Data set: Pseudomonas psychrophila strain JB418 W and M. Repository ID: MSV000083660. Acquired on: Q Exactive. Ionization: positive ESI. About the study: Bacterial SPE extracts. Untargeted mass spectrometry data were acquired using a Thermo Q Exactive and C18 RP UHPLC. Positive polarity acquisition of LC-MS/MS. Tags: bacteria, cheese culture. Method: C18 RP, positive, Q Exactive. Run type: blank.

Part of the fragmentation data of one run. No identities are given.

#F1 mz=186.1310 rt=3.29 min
163.1148=1.000; 145.1042=0.203; 137.1401=0.062; 121.0681=0.078; 107.0523=0.135; 95.0161=0.408; 93.0368=0.552; 84.9598=0.108; 83.0858=0.062; 79.0213=0.381; 77.0056=0.066; 75.0264=0.265; 62.9899=0.069; 61.0109=0.350

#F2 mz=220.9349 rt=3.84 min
90.9767=1.000; 79.0351=0.051

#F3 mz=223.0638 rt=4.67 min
223.0638=1.000; 199.9949=0.146; 176.9804=0.267; 138.9094=0.145; 91.0573=0.158; 86.9805=0.123; 84.9596=0.126

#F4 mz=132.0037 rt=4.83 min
125.9609=0.057; 122.0193=1.000; 113.9636=0.153; 107.9503=0.056; 100.0244=0.034; 99.0034=0.467; 97.0080=0.111; 90.9477=0.103; 90.9030=0.072; 89.9401=0.048; 89.0022=0.054; 88.0232=0.055; 88.0044=0.106; 80.9929=0.052; 72.9375=0.226; 71.9297=0.046; 62.9294=0.041

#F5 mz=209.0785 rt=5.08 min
209.0786=1.000; 204.9583=0.485; 181.0964=0.423; 149.0602=0.801; 135.0801=0.744; 113.0599=0.364; 99.9091=0.315; 84.9598=0.831; 79.0617=0.296; 57.0705=0.567

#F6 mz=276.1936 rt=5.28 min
276.1937=1.000; 259.1156=0.076; 218.0794=0.059; 191.0521=0.056

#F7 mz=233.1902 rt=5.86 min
233.1898=1.000; 228.9606=0.073; 214.9165=0.070; 210.9505=0.105; 190.1276=0.073; 187.0672=0.073; 124.1483=0.078; 84.9599=0.179; 51.9318=0.055

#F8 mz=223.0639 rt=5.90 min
223.0639=1.000; 199.9966=0.416; 169.8562=0.245; 106.1375=0.234; 68.9354=0.221

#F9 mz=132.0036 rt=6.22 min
132.0033=0.041; 122.0193=1.000; 121.9662=0.093; 117.9594=0.055; 115.9642=0.144; 113.9638=0.120; 100.0241=0.152; 99.0034=0.406; 98.0074=0.142; 97.0096=0.333; 90.9478=0.073; 90.9033=0.100; 89.0019=0.239; 88.0234=0.119; 88.0044=0.593; 87.0041=0.096; 83.8678=0.033; 80.9930=0.060; 79.0179=0.041; 72.9375=0.191; 62.9295=0.059; 56.9652=0.031

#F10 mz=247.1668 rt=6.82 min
247.1658=0.104; 124.0869=1.000; 122.9955=0.053

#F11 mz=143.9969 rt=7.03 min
122.0193=0.259; 121.9662=0.367; 103.9557=0.033; 102.9705=0.037; 88.0233=0.376; 84.9599=0.258; 79.0181=1.000; 70.0129=0.261; 62.9295=0.057; 56.9653=0.104

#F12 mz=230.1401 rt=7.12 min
230.1402=1.000; 192.9114=0.068; 157.1432=0.063; 148.0870=0.129; 124.0869=0.086; 84.9597=0.080; 50.9375=0.045

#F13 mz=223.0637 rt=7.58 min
223.0637=1.000; 177.9569=0.650; 68.9623=0.473; 54.0026=0.399

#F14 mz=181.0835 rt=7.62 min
181.0833=0.103; 140.0683=0.049; 139.9877=0.309; 123.0802=0.041; 123.0417=0.149; 116.9718=1.000; 111.9685=0.037; 98.9612=0.061; 97.9913=0.042; 57.9352=0.057; 56.9652=0.110

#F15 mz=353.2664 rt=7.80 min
353.2670=1.000; 344.7377=0.075; 331.3020=0.143; 325.3130=0.060; 307.0217=0.060; 230.1406=0.156; 182.9758=0.066; 131.0883=0.093; 123.0417=0.088; 117.0731=0.260; 117.0655=0.064; 100.0980=0.059; 95.0160=0.365; 93.0367=0.251; 90.9770=0.076; 79.0211=0.075; 77.0056=0.106; 75.0264=0.059; 64.0102=0.059; 61.0110=0.100

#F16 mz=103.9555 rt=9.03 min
62.9294=1.000; 60.0812=0.037; 58.0656=0.106

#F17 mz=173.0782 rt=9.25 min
173.0788=1.000; 131.0856=0.113; 57.0703=0.070

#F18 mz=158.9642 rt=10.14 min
90.9767=1.000
